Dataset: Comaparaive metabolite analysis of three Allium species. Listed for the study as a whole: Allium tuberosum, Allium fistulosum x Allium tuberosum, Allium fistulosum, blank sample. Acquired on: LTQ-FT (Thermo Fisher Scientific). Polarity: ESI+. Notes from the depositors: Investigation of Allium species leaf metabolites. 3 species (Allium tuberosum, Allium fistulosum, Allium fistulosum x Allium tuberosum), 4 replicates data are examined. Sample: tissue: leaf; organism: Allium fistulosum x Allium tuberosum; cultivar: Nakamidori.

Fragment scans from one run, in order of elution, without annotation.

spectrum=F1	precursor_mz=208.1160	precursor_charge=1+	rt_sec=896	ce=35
peak|m/e|Abundance %
1|134.107|23
2|135.972|9
3|138.113|75
4|145.027|8
5|146.096|20
6|149.088|10
7|151.129|39
8|152.040|83
9|162.061|78
10|167.060|100
11|172.195|20
12|175.039|8
13|176.002|24
14|179.939|54
15|184.890|40
16|187.220|42
17|190.117|57
18|191.816|66
19|193.052|19
20|196.185|47
21|198.765|28
22|199.767|7

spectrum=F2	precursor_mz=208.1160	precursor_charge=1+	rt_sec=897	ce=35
peak|m/e|Abundance %
1|125.978|3
2|133.124|5
3|134.174|13
4|138.114|100
5|145.058|15
6|146.108|9
7|162.065|74
8|163.084|11
9|166.930|87
10|172.959|5
11|176.228|27
12|177.924|10
13|180.163|24
14|187.027|59
15|190.078|62
16|191.164|24
17|192.062|58
18|193.068|28
19|194.027|19
20|198.016|8
21|199.115|23
22|199.867|7

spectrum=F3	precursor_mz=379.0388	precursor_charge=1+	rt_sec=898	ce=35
peak|m/e|Abundance %
1|309.986|30
2|310.993|100

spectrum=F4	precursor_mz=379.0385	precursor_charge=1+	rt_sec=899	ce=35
peak|m/e|Abundance %
1|310.116|39
2|311.019|100

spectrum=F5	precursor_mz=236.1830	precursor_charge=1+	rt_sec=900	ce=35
peak|m/e|Abundance %
1|86.111|100
2|87.110|59
3|166.127|51

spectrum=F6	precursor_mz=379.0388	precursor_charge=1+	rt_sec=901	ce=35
peak|m/e|Abundance %
1|310.035|36
2|311.044|100

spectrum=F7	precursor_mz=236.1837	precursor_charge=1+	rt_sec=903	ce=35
peak|m/e|Abundance %
1|151.178|8
2|166.053|100
3|221.227|5

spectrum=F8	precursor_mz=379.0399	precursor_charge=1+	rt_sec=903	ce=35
peak|m/e|Abundance %
1|309.976|32
2|311.032|100

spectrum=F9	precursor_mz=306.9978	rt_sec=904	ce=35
peak|m/e|Abundance %
1|130.116|5
2|261.027|4
3|265.915|100

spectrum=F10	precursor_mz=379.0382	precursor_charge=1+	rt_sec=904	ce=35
peak|m/e|Abundance %
1|309.906|33
2|310.943|100

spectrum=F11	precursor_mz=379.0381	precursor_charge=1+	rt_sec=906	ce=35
peak|m/e|Abundance %
1|310.133|45
2|311.020|100

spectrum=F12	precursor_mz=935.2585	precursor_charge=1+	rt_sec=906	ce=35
peak|m/e|Abundance %
1|287.029|16
2|303.110|3
3|413.454|9
4|445.242|20
5|449.129|24
6|521.309|9
7|592.735|9
8|603.603|13
9|610.975|100
10|653.050|11
11|726.875|8
12|729.160|7
13|735.210|8
14|755.119|5
15|770.425|14
16|772.974|15
17|827.753|21
18|838.205|24
19|853.746|5
20|916.349|12
21|923.091|16

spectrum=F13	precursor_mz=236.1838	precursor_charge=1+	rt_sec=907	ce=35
peak|m/e|Abundance %
1|87.120|100
2|151.057|6
3|166.183|71

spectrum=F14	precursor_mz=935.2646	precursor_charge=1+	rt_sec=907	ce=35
peak|m/e|Abundance %
1|287.108|38
2|335.230|8
3|359.166|10
4|447.863|5
5|449.087|54
6|465.270|6
7|491.146|19
8|515.205|10
9|602.605|12
10|606.743|8
11|610.998|100
12|652.937|5
13|654.810|11
14|701.611|7
15|768.374|12
16|773.030|32
17|802.948|8
18|838.526|51

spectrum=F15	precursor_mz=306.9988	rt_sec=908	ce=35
peak|m/e|Abundance %
1|130.130|16
2|260.220|3
3|261.149|6
4|265.874|100
5|283.702|5
6|288.190|4
7|289.014|10

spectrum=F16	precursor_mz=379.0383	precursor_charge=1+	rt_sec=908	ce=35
peak|m/e|Abundance %
1|309.978|33
2|311.022|100

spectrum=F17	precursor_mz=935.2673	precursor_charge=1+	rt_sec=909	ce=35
peak|m/e|Abundance %
1|287.142|24
2|449.118|41
3|465.085|28
4|491.307|12
5|557.021|9
6|593.226|6
7|611.043|100
8|627.360|6
9|694.858|6
10|700.786|5
11|705.886|17
12|716.306|11
13|755.204|13
14|773.275|26
15|788.744|15
16|803.048|17
17|828.479|11
18|837.023|30
19|838.354|57
20|839.164|6
21|868.206|8
22|889.160|13

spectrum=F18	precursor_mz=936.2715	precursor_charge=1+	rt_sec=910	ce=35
peak|m/e|Abundance %
1|288.301|31
2|384.294|9
3|450.296|18
4|465.018|26
5|491.062|28
6|546.393|10
7|610.994|19
8|612.147|100
9|628.220|20
10|657.510|17
11|695.361|49
12|723.388|21
13|768.105|18
14|773.174|17
15|773.893|25
16|784.915|8
17|889.556|21
18|891.877|9
19|918.825|30

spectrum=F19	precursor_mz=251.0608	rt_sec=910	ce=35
peak|m/e|Abundance %
1|105.027|7
2|116.153|5
3|120.126|4
4|122.059|41
5|130.094|3
6|145.112|13
7|153.979|34
8|162.153|62
9|194.019|100
10|210.013|5
11|211.147|6
12|219.235|11
13|228.104|9
14|233.131|8
15|235.049|24

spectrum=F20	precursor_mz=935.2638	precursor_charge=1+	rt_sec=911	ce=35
peak|m/e|Abundance %
1|287.208|16
2|303.235|8
3|352.949|6
4|416.336|9
5|431.110|5
6|449.034|6
7|465.120|31
8|610.766|100
9|611.683|9
10|626.854|70
11|641.837|11
12|643.255|9
13|693.168|10
14|773.002|60
15|775.117|10
16|788.821|25
17|832.139|11
18|834.660|6
19|838.354|35
20|842.364|5
21|917.250|17
22|918.352|6

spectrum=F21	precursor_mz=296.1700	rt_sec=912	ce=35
peak|m/e|Abundance %
1|117.011|13
2|181.982|8
3|221.944|5
4|223.112|26
5|239.878|6
6|250.067|100
7|251.053|19
8|251.956|7
9|255.017|13
10|258.031|6
11|265.953|4
12|268.065|8
13|276.185|5
14|278.060|27
15|278.988|7
16|281.211|8
17|287.235|33
18|288.149|13

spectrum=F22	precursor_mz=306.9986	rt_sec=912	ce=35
peak|m/e|Abundance %
1|130.173|18
2|242.848|7
3|249.092|3
4|260.949|8
5|265.918|100
6|283.694|6
7|289.105|7
8|298.013|3

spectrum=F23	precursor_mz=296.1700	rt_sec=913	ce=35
peak|m/e|Abundance %
1|117.017|24
2|182.060|8
3|205.193|4
4|214.951|4
5|221.992|4
6|223.026|31
7|224.099|4
8|237.028|5
9|240.082|5
10|242.157|5
11|250.101|100
12|251.203|21
13|255.037|26
14|257.972|13
15|262.888|4
16|265.859|8
17|268.184|8
18|273.015|18
19|277.921|39
20|280.182|4
21|287.193|47
22|288.023|19

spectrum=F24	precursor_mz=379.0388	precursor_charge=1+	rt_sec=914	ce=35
peak|m/e|Abundance %
1|310.005|31
2|310.974|100
3|333.000|7

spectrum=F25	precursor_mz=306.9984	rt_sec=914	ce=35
peak|m/e|Abundance %
1|249.075|3
2|261.203|8
3|265.974|100
4|278.989|3
5|288.105|4
6|288.981|13

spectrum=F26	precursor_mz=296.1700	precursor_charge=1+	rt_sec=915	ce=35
peak|m/e|Abundance %
1|181.949|6
2|215.125|8
3|222.030|6
4|222.972|47
5|238.147|5
6|240.100|16
7|242.197|4
8|247.306|4
9|250.136|100
10|251.260|30
11|252.250|6
12|254.985|30
13|258.032|24
14|267.972|9
15|272.755|4
16|277.912|66
17|278.861|11
18|279.887|8
19|281.113|8
20|287.009|38
21|288.004|21
22|289.971|4

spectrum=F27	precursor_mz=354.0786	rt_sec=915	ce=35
peak|m/e|Abundance %
1|130.160|3
2|177.120|7
3|207.885|12
4|225.046|100
5|279.085|10

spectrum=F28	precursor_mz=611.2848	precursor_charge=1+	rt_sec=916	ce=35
peak|m/e|Abundance %
1|195.134|13
2|196.151|5
3|236.150|7
4|365.246|6
5|366.227|12
6|367.294|3
7|368.251|5
8|369.175|10
9|397.217|44
10|398.222|97
11|399.222|15
12|436.193|7
13|437.176|12
14|448.173|42
15|449.202|100
16|450.289|15
17|578.255|34
18|579.296|8
19|592.337|3
20|593.386|4

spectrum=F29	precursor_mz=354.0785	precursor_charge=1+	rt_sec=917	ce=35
peak|m/e|Abundance %
1|177.111|7
2|207.939|13
3|225.009|100
4|279.107|10

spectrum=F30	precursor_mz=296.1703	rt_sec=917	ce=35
peak|m/e|Abundance %
1|141.120|11
2|167.032|13
3|182.157|11
4|191.183|13
5|208.042|9
6|214.871|14
7|222.063|18
8|223.019|27
9|238.047|11
10|250.083|100
11|251.127|9
12|252.085|53
13|254.893|71
14|269.133|26
15|270.179|15
16|278.088|45
17|279.273|25
18|280.025|11
19|280.933|17
20|281.809|10
21|286.871|34
22|287.803|12

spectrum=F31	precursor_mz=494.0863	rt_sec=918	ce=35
peak|m/e|Abundance %
1|223.145|38
2|275.046|16
3|281.041|24
4|297.051|34
5|334.117|16
6|344.809|21
7|346.135|27
8|363.138|25
9|364.053|61
10|371.064|47
11|418.984|34
12|428.927|17
13|444.490|40
14|445.188|80
15|447.930|18
16|450.996|37
17|458.052|89
18|462.748|45
19|463.902|28
20|471.857|19
21|475.273|100
22|476.221|98

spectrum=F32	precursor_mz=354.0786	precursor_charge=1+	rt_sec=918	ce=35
peak|m/e|Abundance %
1|130.146|3
2|177.122|7
3|207.946|11
4|224.979|100
5|279.085|9

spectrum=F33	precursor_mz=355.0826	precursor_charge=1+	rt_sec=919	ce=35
peak|m/e|Abundance %
1|130.067|4
2|177.119|8
3|178.153|6
4|207.963|11
5|208.960|10
6|225.001|91
7|225.994|100
8|279.167|7
9|280.072|13

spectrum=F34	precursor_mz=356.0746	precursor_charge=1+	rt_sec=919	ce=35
peak|m/e|Abundance %
1|130.157|4
2|177.025|6
3|179.159|4
4|207.907|4
5|208.950|5
6|209.986|12
7|225.025|31
8|226.010|40
9|226.984|100
10|280.043|5
11|281.021|11
12|338.069|3

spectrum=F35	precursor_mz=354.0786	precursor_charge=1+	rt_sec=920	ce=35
peak|m/e|Abundance %
1|130.146|3
2|177.072|8
3|207.933|12
4|224.969|100
5|279.074|11

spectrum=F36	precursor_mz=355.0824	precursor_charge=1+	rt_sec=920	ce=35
peak|m/e|Abundance %
1|130.142|4
2|177.054|7
3|178.137|5
4|208.038|14
5|209.001|11
6|225.011|100
7|226.013|94
8|279.099|7
9|280.111|10
10|337.055|4

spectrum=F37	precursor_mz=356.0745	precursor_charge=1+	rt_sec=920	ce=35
peak|m/e|Abundance %
1|130.042|4
2|177.063|6
3|179.047|5
4|209.065|5
5|210.045|11
6|225.078|32
7|226.095|40
8|227.031|100
9|280.012|4
10|280.999|12

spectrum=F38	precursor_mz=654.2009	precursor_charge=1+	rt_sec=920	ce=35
peak|m/e|Abundance %
1|207.995|7
2|213.979|12
3|265.218|9
4|313.077|7
5|339.267|13
6|354.265|93
7|386.159|8
8|442.269|27
9|448.543|7
10|475.553|7
11|521.927|8
12|523.314|8
13|548.995|15
14|568.849|6
15|599.926|10
16|606.768|31
17|608.162|100
18|609.896|10
19|618.608|13
20|625.432|8
21|635.776|7
22|638.897|14

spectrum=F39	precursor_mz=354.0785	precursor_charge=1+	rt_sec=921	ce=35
peak|m/e|Abundance %
1|130.092|3
2|177.112|6
3|207.964|12
4|224.989|100
5|279.032|10

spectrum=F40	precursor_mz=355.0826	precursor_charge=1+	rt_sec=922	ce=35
peak|m/e|Abundance %
1|130.117|4
2|177.060|9
3|178.148|6
4|207.978|12
5|208.976|12
6|225.020|100
7|225.999|94
8|279.056|6
9|280.003|15
10|337.077|4

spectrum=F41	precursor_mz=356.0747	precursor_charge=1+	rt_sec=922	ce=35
peak|m/e|Abundance %
1|130.127|4
2|177.023|5
3|179.125|4
4|207.938|4
5|208.949|4
6|209.963|13
7|225.074|32
8|226.119|42
9|227.058|100
10|280.125|5
11|281.104|10

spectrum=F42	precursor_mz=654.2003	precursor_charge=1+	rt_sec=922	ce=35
peak|m/e|Abundance %
1|225.166|9
2|279.733|9
3|336.279|7
4|353.981|100
5|376.165|14
6|404.345|6
7|407.774|16
8|437.174|7
9|442.322|31
10|458.348|6
11|487.221|5
12|534.271|9
13|548.859|62
14|562.148|7
15|576.654|16
16|600.926|12
17|607.386|25
18|608.269|48
19|621.910|11
20|625.315|6
21|631.949|22
22|636.453|7

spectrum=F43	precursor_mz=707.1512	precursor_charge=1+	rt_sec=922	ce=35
peak|m/e|Abundance %
1|225.094|9
2|354.039|100
3|406.955|9
4|568.965|13

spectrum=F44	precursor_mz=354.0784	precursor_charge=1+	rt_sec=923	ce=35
peak|m/e|Abundance %
1|130.138|3
2|177.074|8
3|207.983|10
4|225.049|100
5|279.054|12

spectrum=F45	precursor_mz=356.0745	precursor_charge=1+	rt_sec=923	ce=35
peak|m/e|Abundance %
1|130.139|4
2|177.141|6
3|179.014|4
4|209.037|4
5|209.906|13
6|225.096|22
7|226.210|31
8|227.092|100
9|280.074|4
10|281.028|12
11|338.138|3

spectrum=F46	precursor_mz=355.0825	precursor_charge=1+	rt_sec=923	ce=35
peak|m/e|Abundance %
1|130.106|4
2|177.082|8
3|178.037|7
4|207.992|12
5|208.994|10
6|225.077|95
7|226.038|100
8|279.053|6
9|279.991|14
10|336.900|4

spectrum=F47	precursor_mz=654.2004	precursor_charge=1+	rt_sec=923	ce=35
peak|m/e|Abundance %
1|207.987|8
2|225.161|29
3|312.868|7
4|354.097|85
5|407.979|7
6|410.141|12
7|441.120|5
8|442.117|19
9|448.457|9
10|479.080|5
11|504.186|10
12|533.181|6
13|543.536|23
14|549.003|30
15|549.902|6
16|558.405|6
17|588.826|7
18|590.193|6
19|607.415|39
20|608.387|100
21|636.241|16
22|637.847|8

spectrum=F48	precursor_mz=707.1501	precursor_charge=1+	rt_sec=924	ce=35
peak|m/e|Abundance %
1|225.011|10
2|354.022|100
3|407.092|6
4|568.996|6

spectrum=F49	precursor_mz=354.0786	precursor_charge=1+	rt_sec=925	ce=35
peak|m/e|Abundance %
1|130.149|3
2|177.101|9
3|207.928|13
4|225.002|100
5|279.030|12

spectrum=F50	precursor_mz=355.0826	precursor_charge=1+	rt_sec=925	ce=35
peak|m/e|Abundance %
1|130.128|3
2|177.168|9
3|178.157|5
4|207.975|12
5|209.039|12
6|224.991|100
7|225.966|100
8|278.991|6
9|280.084|15

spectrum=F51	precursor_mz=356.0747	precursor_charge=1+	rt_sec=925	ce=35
peak|m/e|Abundance %
1|130.090|4
2|177.141|6
3|179.132|5
4|207.945|4
5|209.068|4
6|210.057|12
7|225.009|31
8|226.139|44
9|227.025|100
10|280.073|5
11|281.120|13

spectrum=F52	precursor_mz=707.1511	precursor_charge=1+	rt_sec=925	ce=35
peak|m/e|Abundance %
1|225.112|10
2|354.045|100
3|407.119|4

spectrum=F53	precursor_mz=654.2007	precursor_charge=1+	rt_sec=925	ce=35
peak|m/e|Abundance %
1|225.183|9
2|325.124|7
3|354.187|97
4|408.112|15
5|438.370|6
6|440.161|8
7|442.258|22
8|472.083|9
9|518.420|8
10|534.276|6
11|548.690|43
12|589.970|11
13|594.909|13
14|600.157|9
15|606.050|9
16|607.361|30
17|608.302|100
18|609.060|8
19|621.221|7
20|626.912|8
21|635.489|26
22|636.351|24

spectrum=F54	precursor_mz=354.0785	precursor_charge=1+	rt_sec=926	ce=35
peak|m/e|Abundance %
1|177.095|7
2|207.956|10
3|224.995|100
4|279.011|10

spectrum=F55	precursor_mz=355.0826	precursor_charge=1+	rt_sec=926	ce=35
peak|m/e|Abundance %
1|130.134|4
2|177.076|9
3|178.141|7
4|207.980|11
5|208.928|10
6|225.083|100
7|226.064|84
8|279.075|8
9|280.049|12

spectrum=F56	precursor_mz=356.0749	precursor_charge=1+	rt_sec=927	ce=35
peak|m/e|Abundance %
1|130.146|4
2|177.068|5
3|179.099|3
4|207.990|3
5|209.104|4
6|209.935|11
7|225.062|25
8|226.092|26
9|227.038|100
10|280.156|4
11|281.043|11

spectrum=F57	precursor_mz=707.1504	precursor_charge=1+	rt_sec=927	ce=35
peak|m/e|Abundance %
1|225.132|9
2|354.082|100

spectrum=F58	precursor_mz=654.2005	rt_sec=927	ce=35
peak|m/e|Abundance %
1|261.236|7
2|342.100|10
3|354.040|27
4|408.097|22
5|409.083|10
6|432.423|6
7|442.272|82
8|475.280|18
9|502.945|7
10|549.036|23
11|571.348|14
12|573.347|15
13|582.948|14
14|606.296|13
15|607.435|81
16|608.481|100
17|609.409|7
18|623.915|6
19|636.220|60
20|637.076|19
21|640.087|44
22|643.036|27

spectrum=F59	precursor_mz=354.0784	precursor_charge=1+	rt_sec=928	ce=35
peak|m/e|Abundance %
1|130.055|3
2|177.012|6
3|208.026|13
4|225.028|100
5|279.046|11

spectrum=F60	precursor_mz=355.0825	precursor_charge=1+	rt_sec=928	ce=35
peak|m/e|Abundance %
1|130.103|4
2|177.086|10
3|178.108|7
4|208.018|13
5|209.027|13
6|225.012|97
7|226.034|100
8|279.155|6
9|280.056|15

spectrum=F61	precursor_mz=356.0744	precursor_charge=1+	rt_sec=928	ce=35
peak|m/e|Abundance %
1|130.113|4
2|177.039|7
3|179.099|4
4|207.960|4
5|208.991|5
6|210.005|11
7|225.059|36
8|226.126|48
9|227.093|100
10|279.994|5
11|281.021|10

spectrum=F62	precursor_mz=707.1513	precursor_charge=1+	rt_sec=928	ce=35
peak|m/e|Abundance %
1|225.197|9
2|354.151|100
3|569.009|5
4|610.699|3

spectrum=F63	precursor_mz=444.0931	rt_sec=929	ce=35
peak|m/e|Abundance %
1|251.096|64
2|315.019|100
3|369.102|10
4|380.049|77
